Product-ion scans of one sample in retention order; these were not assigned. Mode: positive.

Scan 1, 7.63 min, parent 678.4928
mz,intensity
89.0622,31
121.0667,14
133.0887,83
147.0825,19
165.0943,18
177.1150,45
184.0766,11
209.1198,14
221.1403,12
247.2107,72
248.2139,17
291.2375,100
292.2401,23
335.2635,12
535.3225,13
661.4681,29
662.4688,17
678.4944,51

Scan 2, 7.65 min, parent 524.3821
mz,intensity
86.0985,3
104.1091,21
105.1124,1
125.0023,6
184.0770,100
185.0802,7
258.1155,3
341.3118,5
342.3158,1
506.3709,5
507.3742,2
524.3821,25

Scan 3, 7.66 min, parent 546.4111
mz,intensity
89.0619,32
104.1089,23
121.0672,48
133.0883,75
147.0838,22
165.0945,47
177.1163,31
209.1214,19
247.2104,100
248.2132,22
291.2375,90
292.2407,19
335.2643,11
341.3125,12
403.2417,30
487.2898,81
488.2923,21
529.3850,30

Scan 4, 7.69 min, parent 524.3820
mz,intensity
86.0983,3
104.1093,22
105.1113,1
125.0023,6
184.0767,100
185.0793,6
258.1154,4
341.3133,4
506.3698,5
524.3807,25

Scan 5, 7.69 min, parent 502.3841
mz,intensity
85.1030,11
89.0617,34
121.0669,80
133.0888,64
142.0625,8
147.0846,23
149.0972,10
163.1145,10
165.0941,64
177.1151,25
209.1212,24
247.2102,100
248.2138,16
291.2383,65
292.2425,15
359.2131,45
360.2173,14
485.3627,11

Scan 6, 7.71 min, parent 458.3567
mz,intensity
89.0624,34
119.0501,11
121.0675,100
122.0704,9
133.0887,73
135.0827,22
147.0856,27
149.1008,27
163.1138,24
165.0934,73
177.1149,24
186.0888,12
209.1217,24
247.2124,77
291.2392,43
315.1871,68
316.1910,13
337.1653,15

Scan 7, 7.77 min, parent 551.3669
mz,intensity
89.0630,1
104.1095,2
121.0675,1
125.0008,1
133.0865,1
184.0776,11
186.0854,1
258.1158,1
465.2594,1
532.3958,1
551.3662,100

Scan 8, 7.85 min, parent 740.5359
mz,intensity
93.0713,4
95.0884,3
109.1016,5
133.1012,3
184.0788,8
203.1852,8
239.2430,8
305.2637,3
313.2774,21
314.2838,8
330.2839,5
361.2786,4
599.5167,100
600.5146,40
601.5210,10

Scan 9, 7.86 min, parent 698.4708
mz,intensity
184.0770,100
185.0789,6
222.0934,3
282.1125,1
341.1341,3
354.1357,4
537.3526,3
538.3578,1
550.3520,3
578.3885,1
593.4205,1
606.4219,1
621.4453,2
649.4453,3
664.4683,14
665.4717,6
666.4551,1
698.4677,5

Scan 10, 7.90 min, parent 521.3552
mz,intensity
184.0763,10
270.3268,3
521.3547,100

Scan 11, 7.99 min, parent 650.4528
mz,intensity
124.9999,2
184.0764,100
185.0802,6
186.0781,1
261.2248,2
305.2536,2
337.1109,2
648.4798,1
650.4511,13

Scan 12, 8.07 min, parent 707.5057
mz,intensity
133.0903,1
177.1146,1
184.0771,19
365.1118,1
377.2667,1
550.3650,1
678.4826,2
704.5436,1
707.5045,100

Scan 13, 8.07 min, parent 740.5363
mz,intensity
95.0826,2
105.0706,2
119.0871,3
133.1062,3
184.0752,6
203.1846,4
239.2390,5
282.2811,3
313.2794,32
314.2825,6
330.2823,3
361.2831,3
367.2897,3
368.2966,2
599.4009,2
599.5154,100
600.5163,47
601.5226,12

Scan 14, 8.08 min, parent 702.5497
mz,intensity
89.0609,26
133.0878,100
134.0921,9
175.1054,6
177.1154,43
184.0749,64
221.1553,7
503.3169,51
504.3169,6
702.5542,18

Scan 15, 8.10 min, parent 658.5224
mz,intensity
89.0620,29
131.0712,7
133.0878,100
134.0901,8
135.1052,5
177.1145,48
178.1188,5
184.0824,5
221.1439,10
339.2510,8
415.2617,7
459.2913,46
460.2964,8
515.3796,5
658.5232,15

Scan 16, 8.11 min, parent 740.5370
mz,intensity
95.0878,2
105.0725,2
109.1031,3
119.0881,3
133.1008,2
184.0775,10
201.1669,1
203.1845,4
239.2433,5
313.2793,27
314.2843,6
330.2867,6
361.2784,2
367.2905,4
599.4296,2
599.5160,100
600.5172,40
601.5244,7

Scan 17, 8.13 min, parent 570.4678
mz,intensity
89.0619,44
90.0667,4
133.0882,100
134.0920,12
177.1155,41
178.1191,5
221.1365,4
283.1809,7
327.2067,7
328.2147,3
371.2344,57
372.2377,10
570.4685,5

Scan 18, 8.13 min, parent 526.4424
mz,intensity
89.0617,49
133.0886,100
134.0921,10
177.1157,36
178.1164,4
184.0806,6
221.1381,5
239.1537,11
283.1794,7
327.2066,55
328.2143,12
337.2131,7
338.2151,4

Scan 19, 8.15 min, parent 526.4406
mz,intensity
89.0614,34
131.0744,8
133.0874,100
134.0931,11
177.1160,43
184.0783,20
195.1170,6
221.1442,6
239.1517,11
283.1799,9
319.2018,6
327.2068,65
328.1955,13
337.2086,18
338.2167,6
355.2243,8
393.2403,7
523.6093,8

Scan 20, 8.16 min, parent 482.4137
mz,intensity
89.0615,43
133.0874,100
135.0828,8
177.1145,20
239.1536,9
283.1807,45
284.1843,10
337.2121,9

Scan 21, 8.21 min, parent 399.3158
mz,intensity
175.0181,33
193.0320,4
231.0815,18
399.3145,100

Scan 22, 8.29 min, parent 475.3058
mz,intensity
147.1205,4
223.0680,3
251.0515,74
252.0538,14
299.0614,4
307.0688,4
307.1146,100
308.1187,21
363.1786,96
364.1802,18
365.1801,5
419.2353,11

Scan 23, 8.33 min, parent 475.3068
mz,intensity
251.0512,77
252.0542,18
307.1148,100
308.1140,21
325.1287,5
363.1787,82
364.1807,24
419.2421,6
420.2477,5

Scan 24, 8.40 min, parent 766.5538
mz,intensity
109.1026,4
120.9682,6
133.1031,7
164.0125,7
184.0782,7
247.2430,5
339.2958,24
340.3051,10
622.4976,9
623.5085,23
624.5163,7
625.5291,100
626.5334,38
627.5455,8
720.4742,5
727.4830,7
763.5201,6
766.5476,44

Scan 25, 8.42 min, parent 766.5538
mz,intensity
164.0095,12
184.0743,15
203.1800,6
265.2565,9
331.2758,5
339.2927,33
340.3040,5
365.1123,7
622.5066,14
623.5107,23
624.5181,14
625.5300,100
626.5302,49
627.5331,10
720.4759,7
727.4894,8
763.5157,9
766.5524,13

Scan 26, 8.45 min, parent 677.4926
mz,intensity
133.0895,2
184.0760,40
185.0817,2
350.2629,5
351.2726,2
353.2723,4
677.4925,100

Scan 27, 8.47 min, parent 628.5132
mz,intensity
89.0611,41
133.0880,100
134.0909,12
177.1153,42
178.1172,9
221.1411,8
264.2729,8
265.1703,7
415.2622,66
416.2642,11
628.5067,10

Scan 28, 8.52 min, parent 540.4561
mz,intensity
89.0615,48
133.0876,100
177.1147,28
221.1428,9
283.1772,8
327.2081,63
328.2126,8

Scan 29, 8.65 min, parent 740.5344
mz,intensity
121.1041,2
184.0765,8
203.1814,5
239.2397,6
282.2834,3
313.2780,33
314.2786,6
330.2858,5
331.2903,2
361.2776,4
367.2926,3
379.2857,3
380.2883,3
381.2880,2
599.5134,100
600.5156,42
601.5188,9
602.5254,2

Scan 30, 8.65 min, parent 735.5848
mz,intensity
85.1029,4
95.0863,3
117.0763,3
119.0858,4
135.1178,3
184.0774,11
203.1833,6
239.2429,4
269.2325,3
282.2783,3
313.2797,30
330.2885,7
379.2873,93
380.2936,21
381.2708,4
599.4321,3
599.5129,100
600.5157,8

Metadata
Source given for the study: food metagenome
MS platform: maXis
Study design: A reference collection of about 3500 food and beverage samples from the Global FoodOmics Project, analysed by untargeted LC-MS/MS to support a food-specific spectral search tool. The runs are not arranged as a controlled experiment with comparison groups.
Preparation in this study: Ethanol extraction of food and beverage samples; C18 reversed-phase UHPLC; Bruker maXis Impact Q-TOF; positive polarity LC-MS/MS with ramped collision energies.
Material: food and beverage
Method: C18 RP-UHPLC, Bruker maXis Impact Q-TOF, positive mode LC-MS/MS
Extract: ethanol
Dataset: Global Foodomics dataset 3500
